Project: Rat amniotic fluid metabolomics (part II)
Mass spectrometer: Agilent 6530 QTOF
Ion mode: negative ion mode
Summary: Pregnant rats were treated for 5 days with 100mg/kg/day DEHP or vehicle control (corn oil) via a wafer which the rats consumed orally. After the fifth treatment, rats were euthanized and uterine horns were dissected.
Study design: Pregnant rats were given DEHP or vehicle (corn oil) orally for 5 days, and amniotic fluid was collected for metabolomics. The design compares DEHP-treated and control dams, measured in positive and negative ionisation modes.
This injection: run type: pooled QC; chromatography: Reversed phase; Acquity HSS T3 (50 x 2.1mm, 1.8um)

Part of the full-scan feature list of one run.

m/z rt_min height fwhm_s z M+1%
115.004 1.00 1.8e3 4 - -
394.075 1.00 1.7e3 4 1 24
133.048 1.00 1.7e3 4 - -
641.020 1.00 1.6e3 2 - -
382.975 1.00 1.1e3 6 - -
355.941 1.00 1.0e3 2 - -
568.942 1.00 9.6e2 3 - -
116.071 1.01 3.5e3 16 - -
269.025 1.01 2.5e3 5 - -
354.936 1.01 1.9e3 4 - -
435.963 1.01 1.0e3 4 - -
390.909 1.01 9.4e2 4 - -
330.917 1.02 1.2e3 2 - -
204.941 1.02 9.8e2 3 - -
195.049 1.03 4.2e3 19 - -
360.063 1.03 1.6e3 4 - -
224.997 1.03 1.0e3 8 - -
331.028 1.04 5.0e3 3 - -
175.020 1.04 3.1e3 5 - -
85.030 1.04 2.4e3 4 - -
353.011 1.04 1.5e3 3 - -
171.011 1.04 1.3e3 4 - -
293.073 1.04 1.2e3 4 - -
246.062 1.04 1.2e3 4 - -
218.981 1.04 1.0e3 4 - -
257.029 1.05 4.9e3 3 - -
166.015 1.05 3.9e3 6 - -
185.008 1.05 3.7e3 4 - -
176.975 1.05 2.9e3 5 - -
258.952 1.05 2.8e3 3 - -
342.056 1.05 2.8e3 4 - -
209.063 1.05 1.8e3 8 - -
99.010 1.05 1.7e3 5 - -
213.889 1.05 1.6e3 13 - -
292.963 1.05 1.4e3 4 - -
277.861 1.05 1.3e3 4 - -
215.886 1.05 1.3e3 12 - -
142.051 1.05 1.3e3 6 - -
92.928 1.05 1.2e3 12 - -
194.988 1.05 1.1e3 4 - -
275.048 1.05 1.0e3 4 - -
206.984 1.06 1.2e3 4 - -
196.960 1.07 2.0e3 4 - -
320.075 1.07 1.9e3 4 - -
195.810 1.07 1.9e3 9 - -
218.041 1.07 1.4e3 4 - -
199.805 1.07 1.0e3 9 - -
161.045 1.08 3.0e3 14 - -
360.066 1.08 1.5e3 8 - -
134.865 1.08 1.4e3 6 - -
268.044 1.08 1.0e3 10 - -
197.808 1.09 2.1e3 9 - -
279.188 1.09 1.4e3 6 - -
293.077 1.09 1.3e3 7 - -
310.024 1.09 9.9e2 5 - -
280.043 1.10 4.8e3 6 - -
310.968 1.10 2.6e3 5 - -
306.014 1.10 1.9e3 6 - -
360.123 1.10 1.5e3 5 - -
359.979 1.10 1.2e3 5 - -
165.039 1.11 1.6e3 10 - -
160.841 1.12 2.0e3 14 - -
131.038 1.12 1.3e3 6 - -
152.029 1.12 9.6e2 9 - -
162.838 1.13 1.9e3 13 - -
255.822 1.13 1.4e3 7 - -
308.024 1.13 1.0e3 4 - -
218.986 1.13 1.3e3 12 - -
218.058 1.14 1.9e3 4 - -
257.818 1.14 1.4e3 8 - -
308.097 1.15 4.5e3 6 - -
389.049 1.15 2.3e3 6 1 28
337.019 1.15 1.8e3 5 - -
367.933 1.15 1.6e3 6 - -
243.954 1.15 1.4e3 5 - -
297.994 1.15 1.2e3 4 - -
315.973 1.15 1.1e3 5 - -
482.112 1.15 1.1e3 4 - -
394.975 1.15 9.3e2 5 - -
288.880 1.16 3.2e3 4 - -
305.942 1.16 3.1e3 6 - -
290.873 1.16 2.9e3 3 - -
399.008 1.16 2.0e3 3 - -
342.045 1.16 1.5e3 6 - -
359.985 1.16 1.3e3 8 - -
264.013 1.16 1.3e3 5 - -
443.095 1.16 1.1e3 5 - -
292.875 1.16 9.6e2 5 - -
309.954 1.16 9.6e2 5 - -
164.012 1.17 4.6e3 5 - -
451.039 1.17 2.4e3 6 - -
307.940 1.17 1.6e3 10 - -
257.995 1.17 1.1e3 5 - -
347.051 1.17 9.6e2 3 - -
306.009 1.18 1.8e3 4 - -
391.052 1.18 1.2e3 5 - -
367.987 1.18 1.1e3 3 - -
309.103 1.18 1.1e3 7 - -
393.063 1.18 1.1e3 4 - -
209.063 1.18 1.6e3 4 - -
